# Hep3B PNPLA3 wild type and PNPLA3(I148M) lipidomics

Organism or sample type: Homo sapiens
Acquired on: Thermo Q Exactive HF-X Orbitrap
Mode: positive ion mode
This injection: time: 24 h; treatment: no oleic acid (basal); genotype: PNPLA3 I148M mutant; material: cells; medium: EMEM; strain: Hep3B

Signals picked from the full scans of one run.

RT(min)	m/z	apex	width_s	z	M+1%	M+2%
18.09	995.911	1.3e6	6	1	72	24
18.13	1362.943	5.9e5	10	1	90	45
18.13	914.723	5.9e5	5	1	68	-
18.14	940.739	5.2e5	7	1	87	31
18.16	795.629	6.9e6	6	1	62	18
18.16	839.664	4.5e6	6	1	65	16
18.16	817.610	4.5e6	6	1	63	18
18.16	652.660	1.9e6	5	1	43	8
18.16	711.569	1.7e6	8	1	56	14
18.16	622.650	1.5e6	5	1	42	-
18.16	833.584	1.3e6	6	1	58	19
18.16	868.680	1.2e6	6	1	62	-
18.16	854.700	7.6e5	10	1	51	25
18.16	796.699	7.2e5	7	1	47	-
18.16	671.576	7.1e5	6	1	46	-
18.17	369.351	2.3e6	12	-	-	-
18.17	1438.975	7.2e5	9	1	73	-
18.17	880.676	5.0e5	6	1	62	-
18.19	1388.960	2.8e6	11	1	86	37
18.22	1276.353	1.0e6	4	1	103	105
18.24	864.764	9.8e5	8	1	70	-
18.24	839.697	6.9e5	5	-	-	-
18.25	788.676	1.4e6	9	1	60	-
18.25	762.660	8.5e5	6	1	63	-
18.27	838.749	7.6e5	6	1	53	-
18.30	1414.975	6.8e6	9	1	88	39
18.30	1464.990	1.1e6	10	1	88	-
18.30	1397.949	1.0e6	10	1	74	43
18.30	1419.927	7.4e5	9	1	89	54
18.30	914.781	5.0e5	23	1	83	-
18.32	664.661	2.8e6	6	-	-	-
18.32	743.616	2.6e6	9	1	50	-
18.32	646.650	2.2e6	5	1	53	21
18.32	467.410	5.0e5	7	1	30	-
18.33	696.650	1.4e6	6	1	54	18
18.33	759.591	8.5e5	9	-	-	-
18.33	493.425	6.7e5	8	-	-	-
18.33	794.686	5.3e5	9	1	54	-
18.33	521.456	5.2e5	8	-	-	-
18.34	712.645	4.8e6	7	1	49	15
18.34	722.666	1.3e6	6	1	66	-
18.34	727.620	5.0e5	7	-	-	-
18.36	652.660	1.4e6	5	1	46	-
18.36	717.602	1.2e6	7	1	67	21
18.36	890.724	9.8e5	6	1	59	-
18.38	866.779	1.1e6	6	1	74	33
18.38	871.737	8.4e5	7	-	-	-
18.39	940.739	3.0e6	5	1	61	-
18.39	687.571	1.1e6	7	1	50	-
18.39	945.695	6.3e5	5	1	70	-
18.39	893.794	6.2e5	7	1	45	-
18.41	966.754	1.4e6	7	1	88	42
18.41	1423.962	1.0e6	10	1	93	46
18.41	840.763	9.5e5	5	1	46	-
18.41	1445.943	8.2e5	9	1	97	48
18.41	1492.010	7.6e5	15	-	-	-
18.41	864.708	7.3e5	9	-	-	-
18.41	370.355	7.3e5	9	-	-	-
18.41	916.738	7.3e5	7	-	-	-
18.45	1058.836	1.1e6	9	1	73	25
18.45	520.509	5.2e5	6	-	-	-
18.45	605.550	5.0e5	10	1	36	-
18.47	898.725	1.3e6	19	1	59	21
18.47	1032.820	8.9e5	10	1	61	-
18.47	1491.006	8.3e5	17	-	-	-
18.48	814.691	6.4e6	6	-	-	-
18.48	840.707	5.3e6	7	1	77	30
18.48	903.662	1.4e6	6	1	77	36
18.48	1402.975	1.2e6	7	1	68	48
18.48	845.661	1.0e6	8	1	41	-
18.48	865.709	1.0e6	10	-	-	-
18.48	819.646	9.3e5	6	1	71	-
18.48	909.743	8.8e5	5	1	63	22
18.48	577.518	6.2e5	22	1	34	-
18.48	835.621	5.5e5	7	1	48	-
18.48	518.493	5.4e5	4	-	-	-
18.48	670.633	5.4e5	9	-	-	-
18.50	804.682	1.7e6	22	-	-	-
18.50	887.689	1.5e6	6	1	64	32
18.50	831.702	6.2e5	26	1	35	-
18.50	776.748	5.3e5	6	1	75	-
18.51	1467.005	5.3e6	8	1	84	-
18.51	1449.980	6.7e5	8	1	86	55
18.53	1351.373	1.3e6	5	1	92	66
18.53	383.330	1.1e6	6	-	-	-
18.53	1471.959	5.2e5	9	1	88	51
18.55	830.698	1.2e6	28	-	-	-
18.55	1350.373	7.9e5	4	-	-	-
18.55	367.336	5.4e5	21	1	32	-
18.56	1428.990	1.2e6	10	1	88	54
18.56	785.606	8.7e5	7	-	-	-
18.56	549.487	6.7e5	7	1	37	-
18.58	769.631	2.8e6	8	1	53	16
18.58	743.614	1.7e6	7	-	-	-
18.58	658.647	1.0e6	5	1	52	-
18.58	820.703	6.9e5	13	1	56	-
18.58	680.704	6.6e5	5	-	-	-
18.58	1364.960	5.8e5	13	1	85	48
18.61	805.686	7.8e5	21	1	32	-
18.61	802.694	5.8e5	25	1	56	-
18.62	916.739	3.1e6	5	1	63	-
18.62	921.695	7.0e5	5	-	-	-
18.64	1373.949	6.5e5	12	1	85	43
18.65	1390.975	4.7e6	13	1	72	31
18.65	678.676	4.2e6	8	1	46	13
18.65	660.665	3.5e6	7	1	37	-
18.65	942.755	3.1e6	6	1	76	31
18.65	872.711	2.6e6	35	1	69	19
18.65	846.696	2.4e6	28	1	60	-
18.65	700.659	1.7e6	7	-	-	-
18.65	947.710	6.7e5	7	1	68	-
18.65	890.723	6.3e5	6	1	56	-
18.65	722.713	5.0e5	8	1	50	-
18.68	1455.006	9.3e5	9	1	86	50
18.70	369.351	3.4e6	9	1	30	-
18.70	1399.964	2.7e6	9	1	71	37
18.70	1421.943	1.3e6	9	1	92	57
18.70	685.555	6.7e5	9	1	69	-
18.71	752.676	4.7e6	9	1	52	15
18.71	795.647	2.2e6	18	1	59	15
18.71	757.630	1.0e6	10	1	55	-
18.71	922.753	9.5e5	6	1	56	-
18.71	941.803	8.4e5	13	1	82	-
18.71	731.615	7.4e5	5	1	38	-
18.73	871.678	6.2e6	7	1	38	13
18.73	845.663	5.8e6	5	1	43	12
18.73	778.692	4.2e6	19	1	60	22
18.73	887.652	2.1e6	6	1	60	34
18.73	726.660	2.1e6	6	1	53	19
18.73	861.637	1.8e6	5	1	66	39
18.73	967.820	1.5e6	21	1	62	-
18.73	663.571	1.4e6	7	1	46	-
18.73	896.735	1.2e6	5	-	-	-
18.73	295.227	8.4e5	9	-	-	-
18.73	277.216	6.8e5	8	-	-	-
18.73	811.623	6.1e5	20	-	-	-
18.74	495.441	6.0e5	7	1	48	-
18.74	784.649	4.9e5	18	-	-	-
18.76	383.331	5.5e6	5	1	27	-
18.77	1425.979	3.3e6	9	1	77	33
18.77	897.694	2.3e6	11	1	62	-
18.77	913.668	9.9e5	10	1	63	-
18.77	573.488	7.4e5	11	1	36	-
18.79	1493.022	2.0e6	12	1	106	-
18.79	764.747	5.8e5	4	-	-	-
18.79	776.749	5.6e5	11	1	47	-
18.80	1447.957	1.7e6	9	1	81	65
18.80	894.809	9.7e5	6	1	65	36
18.80	438.379	8.8e5	312	-	-	-
18.80	790.762	5.9e5	4	1	64	-
18.80	899.770	5.3e5	4	1	49	-
18.82	1424.391	7.9e5	4	1	137	-
18.83	854.724	1.5e6	11	1	65	-
18.83	892.793	1.0e6	5	1	64	-
18.83	868.793	7.4e5	6	1	63	-
18.83	858.693	5.6e5	7	-	-	-
18.83	551.504	5.5e5	6	-	-	-
18.85	828.710	1.1e6	6	-	-	-
18.85	995.785	7.5e5	6	1	58	-
18.86	968.770	3.5e6	5	1	95	51
18.86	805.714	1.4e6	28	-	-	-
18.86	866.779	1.2e6	4	1	66	-
18.86	1404.990	9.8e5	11	1	80	37
18.86	924.714	6.9e5	8	-	-	-
18.86	973.726	6.5e5	6	1	68	-
18.86	1475.987	6.5e5	8	-	-	-
18.88	947.710	2.3e6	4	1	68	-
18.88	1451.995	1.5e6	10	1	88	53
18.88	963.684	1.0e6	4	1	55	-
18.91	804.711	2.2e6	28	-	-	-
18.91	809.662	6.5e5	13	1	59	-
18.91	599.503	5.0e5	12	-	-	-
18.92	783.645	9.2e5	20	-	-	-
18.92	1473.973	8.7e5	12	1	106	-
18.92	397.383	5.8e5	7	-	-	-
18.95	1431.006	2.4e6	10	1	82	35
18.96	821.663	4.4e6	5	1	68	-
18.96	847.677	3.4e6	7	1	64	22
18.96	837.637	1.3e6	5	1	57	-
18.96	889.668	1.1e6	6	1	66	-
18.96	863.651	1.0e6	8	1	72	-
18.96	896.711	6.7e5	6	-	-	-
18.96	916.796	5.7e5	8	-	-	-
18.96	923.853	5.0e5	5	1	56	-
18.98	873.692	3.0e6	5	1	62	-
18.98	871.744	1.5e6	8	-	-	-
18.98	898.757	8.8e5	6	1	73	-
18.98	868.790	6.9e5	5	-	-	-
18.99	790.692	6.0e6	6	1	59	-
18.99	795.647	1.2e6	6	1	56	-
18.99	924.766	6.9e5	8	1	66	-
19.01	1495.037	2.3e6	14	1	107	-
19.01	900.713	6.3e5	4	1	65	-
19.02	1457.022	2.3e6	8	1	87	44
19.02	367.336	9.7e5	5	1	38	-
19.02	234.097	8.2e5	136	-	-	-
19.02	681.595	6.7e5	44	-	-	-
19.02	246.243	6.4e5	99	-	-	-
19.04	848.733	4.8e6	11	1	59	22
19.04	813.637	4.6e6	17	1	64	21
19.04	575.503	2.6e6	16	1	32	-
19.04	214.444	8.4e5	9	-	-	-
19.04	297.242	6.5e5	10	-	-	-
19.04	279.232	5.1e5	14	-	-	-
19.05	822.717	6.1e6	7	1	55	23
19.05	787.622	5.6e6	8	1	63	22
19.05	1515.351	3.1e6	5	1	86	53
19.05	1541.366	2.4e6	6	1	102	50
19.05	808.740	2.1e6	9	1	56	22
19.05	1520.305	1.8e6	5	1	114	52
19.05	1489.333	1.6e6	4	1	101	-
19.05	1546.321	1.5e6	7	1	147	74
19.05	1402.982	1.5e6	12	-	-	-
19.05	682.615	1.0e6	7	-	-	-
19.05	1572.335	9.8e5	7	-	-	-
19.05	760.523	6.9e5	7	-	-	-
19.05	772.934	6.6e5	4	-	-	-
19.05	786.225	5.6e5	8	-	-	-
19.05	1593.396	5.1e5	10	1	120	-
19.07	745.628	6.6e6	5	1	48	11
19.07	880.736	5.8e6	4	1	58	23
19.07	493.425	5.4e6	6	1	31	-
19.07	549.488	5.4e6	7	1	40	-
19.07	467.409	4.0e6	6	1	33	-
19.07	854.722	3.9e6	5	1	81	-
19.07	369.351	2.9e6	10	-	-	-
19.07	796.699	2.8e6	4	1	53	20
19.07	761.606	2.6e6	4	1	50	19
19.07	782.722	1.2e6	4	-	-	-
19.07	1567.381	1.0e6	8	1	143	86
19.07	282.279	9.5e5	255	-	-	-
19.07	709.624	8.0e5	5	-	-	-
19.07	904.831	6.9e5	9	1	50	-
19.07	885.694	6.3e5	7	-	-	-
19.07	1563.300	5.7e5	6	-	-	-
19.07	1537.280	5.1e5	4	-	-	-
19.08	994.785	5.3e6	4	1	85	44
19.08	547.472	4.7e6	10	1	41	-
19.08	520.509	4.4e6	4	1	44	-
19.08	523.472	4.1e6	6	1	46	-
19.08	906.755	3.1e6	10	1	79	27
19.08	1392.990	2.2e6	11	1	65	36
19.08	802.765	1.1e6	9	1	55	-
19.08	878.817	8.9e5	9	-	-	-
19.08	1498.409	8.7e5	4	1	115	-
19.08	1423.960	8.1e5	11	1	97	-
19.08	724.682	8.0e5	4	-	-	-
19.08	1494.290	7.9e5	4	1	141	-
19.08	776.749	7.7e5	4	-	-	-
19.08	394.353	7.2e5	43	-	-	-
19.08	688.631	6.9e5	9	-	-	-
19.08	383.331	6.8e5	19	-	-	-
19.08	1527.424	6.3e5	4	-	-	-
19.08	957.773	5.9e5	10	-	-	-
19.08	956.769	5.5e5	12	-	-	-
19.08	1366.975	5.4e5	12	-	-	-
19.10	973.725	2.0e6	4	1	59	-
19.10	1401.979	1.5e6	11	-	-	-
19.10	778.764	1.5e6	4	1	49	-
19.10	766.756	8.8e5	5	-	-	-
19.10	750.697	6.6e5	5	-	-	-
19.10	1403.987	6.4e5	9	-	-	-
19.11	804.779	1.8e6	5	1	61	-
19.11	923.711	1.0e6	7	-	-	-
19.11	989.700	1.0e6	4	-	-	-
19.11	1012.840	6.0e5	4	-	-	-
19.13	944.770	7.0e6	9	1	66	-
19.13	1573.340	8.6e5	9	-	-	-
19.13	779.695	6.1e5	7	-	-	-
19.14	839.653	2.2e6	14	1	61	24
19.14	874.749	1.9e6	24	1	55	30
19.14	1449.973	1.8e6	11	1	76	-
19.14	519.441	1.6e6	14	1	37	-
19.16	1427.994	3.4e6	11	1	104	47
19.16	892.739	2.8e6	4	1	60	-
19.16	518.493	1.3e6	4	1	39	-
19.16	573.487	1.1e6	19	1	43	-
19.16	951.784	4.9e5	5	-	-	-
19.17	932.770	1.1e6	14	-	-	-
19.17	760.675	7.9e5	19	-	-	-
19.17	313.143	6.2e5	104	-	-	-
19.17	876.801	5.1e5	24	-	-	-
19.19	873.693	6.9e6	7	1	62	-
19.19	847.677	5.1e6	5	1	64	-
19.19	889.668	2.4e6	7	1	69	-
19.19	898.751	1.9e6	5	-	-	-
19.19	863.651	1.8e6	4	1	52	55
19.19	924.766	1.6e6	8	1	68	34
19.19	884.768	9.9e5	4	-	-	-
19.20	883.753	6.4e5	10	-	-	-
19.21	338.341	8.7e5	130	-	-	-
19.24	601.518	1.7e6	11	1	38	-
19.24	725.687	1.6e6	67	-	-	-
19.24	724.681	1.1e6	5	-	-	-
19.24	698.665	9.5e5	4	-	-	-
19.24	933.772	7.6e5	16	-	-	-
19.24	483.408	5.1e5	41	-	-	-
19.26	936.743	5.0e6	5	1	66	23
19.26	1454.010	2.6e6	9	1	83	41
19.26	577.519	2.5e6	4	1	37	-
19.26	755.695	2.3e6	5	-	-	-
19.26	781.613	1.8e6	4	1	51	-
19.26	603.440	1.8e6	4	1	43	-
19.26	645.487	1.6e6	4	1	47	-
19.26	1475.988	1.6e6	10	1	72	44
19.26	671.503	1.5e6	4	-	-	-
19.26	713.550	1.5e6	4	-	-	-
19.26	399.252	1.3e6	5	-	-	-
19.26	714.554	1.1e6	4	-	-	-
19.26	441.299	1.1e6	5	-	-	-
19.26	591.440	1.0e6	4	-	-	-
19.26	739.571	8.7e5	14	-	-	-
19.26	1655.392	7.9e5	4	1	144	-
19.26	237.112	6.3e5	4	-	-	-
19.26	387.253	5.4e5	4	-	-	-
19.26	982.784	5.0e5	4	-	-	-
19.27	901.647	3.8e6	5	1	66	36
19.27	830.725	2.8e6	6	1	62	-
19.27	551.503	2.5e6	5	1	40	-
19.27	702.650	1.9e6	316	-	-	-
19.27	535.378	1.6e6	4	1	35	-
19.27	467.315	1.5e6	4	1	33	-
19.27	577.425	1.2e6	4	-	-	-
19.27	1267.155	1.1e6	6	1	81	23
19.27	1743.399	9.8e5	4	1	143	-
19.27	384.325	9.4e5	46	-	-	-
19.27	659.508	9.2e5	8	-	-	-
19.27	1630.380	9.2e5	4	-	-	-
19.27	523.378	9.1e5	4	-	-	-
19.27	727.566	8.7e5	4	-	-	-
19.27	509.363	8.0e5	5	-	-	-
19.27	455.315	7.4e5	4	-	-	-
19.27	740.572	6.7e5	7	-	-	-
19.27	263.128	6.5e5	4	-	-	-
19.27	331.190	6.2e5	7	-	-	-
19.27	1682.407	5.4e5	4	-	-	-
19.27	664.697	5.2e5	4	-	-	-
19.27	231.093	5.1e5	49	-	-	-
19.29	1250.135	1.3e6	5	1	81	-
19.29	1026.812	5.2e5	4	-	-	-
19.30	996.801	4.8e6	8	1	83	38
19.30	949.725	3.3e6	4	1	66	-
19.30	1433.019	1.6e6	11	-	-	-
19.30	965.699	1.5e6	4	-	-	-
19.30	1000.798	9.8e5	4	-	-	-
19.30	599.503	8.4e5	10	-	-	-
19.30	760.690	6.4e5	9	1	68	-
19.30	1435.027	6.0e5	11	-	-	-
19.32	975.741	1.8e6	7	1	63	27
19.32	1573.431	1.1e6	4	1	129	-
19.32	991.714	8.4e5	6	-	-	-
19.32	1023.816	8.2e5	5	1	56	-
19.32	536.437	7.7e5	4	-	-	-
19.32	958.785	6.9e5	8	1	85	-
19.32	861.695	6.7e5	9	-	-	-
19.32	892.795	5.5e5	4	-	-	-
19.33	900.764	1.4e6	11	-	-	-
19.33	1565.414	9.6e5	4	1	62	-
19.33	828.655	7.3e5	14	-	-	-
19.33	886.785	6.3e5	8	-	-	-
19.35	811.678	4.6e6	14	1	65	29
19.35	1434.024	1.1e6	10	-	-	-
19.35	545.456	1.0e6	7	1	39	-
19.36	785.662	5.9e6	6	1	53	17
19.36	856.739	5.2e6	11	1	64	-
19.36	535.471	2.5e6	6	1	41	-
19.36	862.748	1.8e6	10	1	51	19
19.36	976.795	1.6e6	13	-	-	-
19.36	1497.053	1.4e6	10	1	91	54
19.36	801.637	1.4e6	9	-	-	-
19.36	561.487	1.3e6	7	1	43	-
19.36	574.491	5.8e5	4	-	-	-
19.36	714.658	5.3e5	27	-	-	-
19.38	950.779	4.6e6	8	1	76	-
19.38	549.487	4.2e6	8	1	40	-
19.38	1459.036	2.3e6	10	1	67	44
19.38	836.732	2.1e6	6	1	48	-
19.38	495.440	1.3e6	5	1	33	-
19.38	509.456	1.3e6	6	-	-	-
19.38	507.440	1.1e6	8	1	51	-
19.38	962.812	8.3e5	5	-	-	-
19.38	886.981	7.5e5	7	-	-	-
19.38	563.503	7.3e5	4	-	-	-
19.38	1684.444	6.6e5	4	-	-	-
19.38	1697.448	6.4e5	6	-	-	-
19.38	876.271	5.9e5	4	-	-	-
19.38	827.711	5.7e5	7	-	-	-
19.38	1777.434	5.6e5	4	-	-	-
19.39	889.667	5.7e6	5	1	69	-
19.39	523.472	4.3e6	5	1	39	-
19.39	936.798	2.1e6	8	1	50	-
19.39	1745.460	1.8e6	4	1	110	57
19.39	623.503	1.3e6	6	1	55	-
19.39	214.448	1.2e6	11	-	-	-
19.39	595.471	1.1e6	4	-	-	-
19.39	1771.477	1.1e6	4	-	-	-
19.39	895.653	1.0e6	5	-	-	-
19.39	1721.457	9.6e5	4	1	83	-
19.39	504.041	9.5e5	46	-	-	-
19.39	747.663	9.0e5	34	-	-	-
